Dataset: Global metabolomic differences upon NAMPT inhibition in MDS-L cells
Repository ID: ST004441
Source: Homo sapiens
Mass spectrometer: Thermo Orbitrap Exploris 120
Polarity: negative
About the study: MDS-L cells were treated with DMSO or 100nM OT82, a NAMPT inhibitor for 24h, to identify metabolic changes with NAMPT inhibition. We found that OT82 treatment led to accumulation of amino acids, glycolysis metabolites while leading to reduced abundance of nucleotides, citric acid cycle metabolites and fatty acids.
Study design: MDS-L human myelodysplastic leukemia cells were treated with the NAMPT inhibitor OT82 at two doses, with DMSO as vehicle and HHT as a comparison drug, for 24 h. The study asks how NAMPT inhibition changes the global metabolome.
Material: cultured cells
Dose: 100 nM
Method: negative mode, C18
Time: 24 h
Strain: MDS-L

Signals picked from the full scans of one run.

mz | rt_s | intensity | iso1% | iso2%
111.009 | 38 | 1.4e5 | - | -
500.972 | 38 | 1.3e5 | - | -
128.035 | 38 | 3.8e5 | - | -
218.035 | 38 | 3.7e5 | - | -
286.843 | 38 | 3.5e5 | - | -
88.988 | 38 | 3.1e5 | - | -
227.838 | 38 | 2.7e5 | - | -
147.959 | 38 | 2.7e5 | - | -
80.963 | 38 | 2.4e5 | - | -
288.839 | 38 | 2.1e5 | - | -
146.867 | 38 | 2.9e5 | - | -
166.835 | 39 | 3.2e5 | - | -
566.629 | 39 | 3.5e5 | - | -
340.736 | 39 | 3.6e5 | - | -
238.863 | 40 | 3.6e5 | - | -
80.975 | 40 | 2.8e5 | - | -
222.916 | 40 | 3.8e5 | - | -
458.831 | 40 | 3.3e5 | - | -
119.035 | 40 | 3.2e5 | - | -
336.947 | 40 | 3.6e5 | - | -
782.867 | 40 | 3.4e5 | - | -
704.858 | 40 | 2.8e5 | - | -
644.819 | 40 | 2.7e5 | - | -
99.957 | 40 | 2.6e5 | - | -
724.826 | 40 | 2.2e5 | - | -
784.863 | 41 | 3.6e5 | - | -
518.917 | 41 | 3.6e5 | - | -
548.866 | 41 | 3.3e5 | - | -
186.939 | 41 | 2.9e5 | - | -
356.908 | 41 | 2.5e5 | - | -
534.868 | 41 | 2.5e5 | - | -
570.847 | 41 | 2.1e5 | - | -
600.921 | 41 | 3.2e5 | - | -
556.915 | 41 | 3.1e5 | - | -
418.950 | 41 | 2.7e5 | - | -
750.866 | 41 | 2.7e5 | - | -
442.001 | 41 | 2.3e5 | - | -
792.895 | 41 | 2.3e5 | - | -
726.866 | 41 | 1.9e5 | - | -
646.900 | 41 | 1.8e5 | - | -
806.829 | 41 | 1.7e5 | - | -
654.913 | 41 | 1.7e5 | - | -
299.099 | 41 | 3.8e5 | - | -
808.908 | 41 | 3.7e5 | - | -
806.911 | 41 | 3.7e5 | - | -
758.982 | 41 | 3.3e5 | - | -
642.822 | 41 | 2.9e5 | - | -
342.979 | 41 | 2.7e5 | - | -
588.923 | 41 | 2.7e5 | - | -
285.083 | 41 | 2.6e5 | - | -
586.860 | 41 | 2.5e5 | - | -
736.932 | 41 | 2.5e5 | - | -
736.850 | 41 | 2.4e5 | - | -
832.953 | 41 | 2.2e5 | - | -
588.941 | 41 | 2.1e5 | - | -
366.919 | 41 | 1.9e5 | - | -
93.021 | 41 | 1.7e5 | - | -
506.919 | 41 | 3.8e5 | - | -
528.947 | 41 | 3.4e5 | - | -
668.928 | 41 | 3.4e5 | - | -
320.914 | 41 | 3.1e5 | - | -
296.953 | 41 | 3.0e5 | - | -
164.072 | 41 | 3.0e5 | - | -
564.859 | 41 | 3.0e5 | - | -
520.915 | 41 | 3.0e5 | - | -
652.851 | 41 | 3.0e5 | - | -
610.950 | 41 | 2.9e5 | - | -
500.953 | 41 | 2.4e5 | - | -
457.018 | 41 | 2.3e5 | - | -
574.889 | 41 | 1.9e5 | - | -
668.908 | 41 | 1.9e5 | - | -
669.950 | 41 | 1.4e5 | - | -
424.898 | 42 | 3.8e5 | - | -
506.901 | 42 | 3.8e5 | - | -
342.895 | 42 | 3.6e5 | - | -
418.933 | 42 | 3.5e5 | - | -
670.907 | 42 | 3.5e5 | - | -
431.973 | 42 | 3.4e5 | - | -
734.854 | 42 | 3.3e5 | - | -
662.963 | 42 | 3.0e5 | - | -
448.922 | 42 | 2.6e5 | - | -
426.982 | 42 | 2.6e5 | - | -
684.921 | 42 | 2.5e5 | - | -
602.917 | 42 | 2.2e5 | - | -
529.970 | 42 | 2.2e5 | - | -
832.870 | 42 | 2.1e5 | - | -
752.910 | 42 | 2.1e5 | - | -
284.916 | 42 | 2.0e5 | - | -
816.940 | 42 | 1.9e5 | - | -
686.923 | 42 | 1.9e5 | - | -
740.882 | 42 | 1.8e5 | - | -
578.855 | 42 | 1.8e5 | - | -
587.947 | 42 | 1.6e5 | - | -
530.944 | 42 | 1.4e5 | - | -
594.892 | 42 | 3.7e5 | - | -
758.898 | 42 | 3.7e5 | - | -
446.943 | 42 | 3.6e5 | - | -
388.958 | 42 | 2.9e5 | - | -
746.877 | 42 | 2.2e5 | - | -
650.908 | 42 | 2.1e5 | - | -
